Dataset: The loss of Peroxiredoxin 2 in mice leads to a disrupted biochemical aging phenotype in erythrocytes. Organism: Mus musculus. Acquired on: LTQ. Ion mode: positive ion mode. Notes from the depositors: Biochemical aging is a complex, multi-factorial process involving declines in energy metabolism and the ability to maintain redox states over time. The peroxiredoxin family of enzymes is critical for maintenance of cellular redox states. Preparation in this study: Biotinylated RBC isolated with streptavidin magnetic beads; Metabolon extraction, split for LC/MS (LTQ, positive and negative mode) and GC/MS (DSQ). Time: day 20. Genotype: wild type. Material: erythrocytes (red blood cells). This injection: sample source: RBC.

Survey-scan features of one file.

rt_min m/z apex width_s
5.72 453.4 2.2e4 7
5.72 749.4 1.0e4 3
5.72 479.1 9.3e3 2
5.72 633.7 8.5e3 2
5.72 650.5 8.1e3 3
5.72 673.6 7.8e3 2
5.72 385.3 2.9e4 7
5.72 820.6 1.6e4 4
5.72 251.1 1.5e4 2
5.72 546.6 1.3e4 3
5.72 852.6 1.2e4 6
5.72 333.2 8.8e3 4
5.72 565.5 8.6e3 2
5.72 876.1 7.5e3 4
5.72 573.3 6.5e3 3
5.72 918.7 6.5e3 4
5.73 398.3 2.6e4 2
5.73 584.4 1.5e4 2
5.73 448.2 9.4e3 10
5.73 706.5 7.5e3 2
5.74 400.2 2.0e4 3
5.74 381.4 1.6e4 6
5.74 548.3 1.4e4 1
5.74 540.4 1.3e4 3
5.74 566.0 1.0e4 3
5.74 371.6 1.0e4 3
5.74 249.2 8.0e3 3
5.74 459.3 7.3e3 8
5.74 496.3 1.4e4 2
5.74 233.3 1.1e4 9
5.75 637.8 8.6e3 2
5.76 452.2 2.4e4 3
5.76 842.7 1.9e4 2
5.76 889.6 7.7e3 3
5.77 172.2 2.1e4 15
5.77 364.1 1.3e4 4
5.77 252.2 7.9e3 7
5.77 438.0 6.8e3 7
5.77 841.1 4.5e4 2
5.77 344.0 4.1e4 3
5.77 825.1 2.3e4 4
5.77 885.3 6.8e3 2
5.78 824.4 3.3e4 4
5.78 332.3 1.5e4 7
5.78 819.3 1.4e4 2
5.78 214.2 9.4e3 9
5.79 740.4 3.8e4 4
5.79 835.7 1.4e4 3
5.79 837.1 1.1e4 4
5.79 472.4 8.0e3 8
5.79 820.6 1.9e4 8
5.79 872.3 1.5e4 8
5.79 437.3 1.3e4 3
5.79 851.7 9.9e3 2
5.79 530.4 6.7e3 3
5.80 860.3 2.1e4 7
5.80 489.4 2.0e4 3
5.80 386.2 2.0e4 3
5.80 825.4 1.6e4 3
5.80 372.2 1.6e4 4
5.80 866.8 1.4e4 3
5.80 357.3 1.3e4 5
5.80 287.3 9.3e3 6
5.80 479.0 8.9e3 6
5.80 260.2 8.9e3 8
5.80 630.4 8.8e3 6
5.80 366.1 8.7e3 5
5.80 872.7 8.3e3 3
5.80 424.5 8.2e3 2
5.80 873.6 7.8e3 3
5.80 154.1 7.4e3 4
5.80 526.2 6.4e3 2
5.81 412.0 4.3e4 5
5.81 453.9 2.9e4 4
5.81 160.3 2.8e4 8
5.81 362.2 2.7e4 2
5.81 343.2 1.8e4 9
5.81 295.9 1.4e4 2
5.81 853.1 1.4e4 4
5.81 884.3 1.3e4 4
5.81 225.2 1.2e4 4
5.81 235.1 1.0e4 7
5.81 586.4 7.8e3 4
5.81 644.2 6.6e3 4
5.81 871.1 3.3e4 2
5.81 807.5 3.2e4 3
5.81 853.9 2.6e4 4
5.81 217.2 2.4e4 8
5.81 329.3 1.9e4 4
5.81 286.2 1.5e4 2
5.81 859.7 1.5e4 3
5.81 257.2 1.5e4 3
5.81 376.2 1.4e4 4
5.81 823.5 1.2e4 5
5.81 289.1 1.1e4 13
5.81 671.9 8.0e3 4
5.81 519.5 7.9e3 3
5.81 253.2 7.3e3 7
5.81 539.2 6.8e3 3
5.81 139.2 6.5e3 10
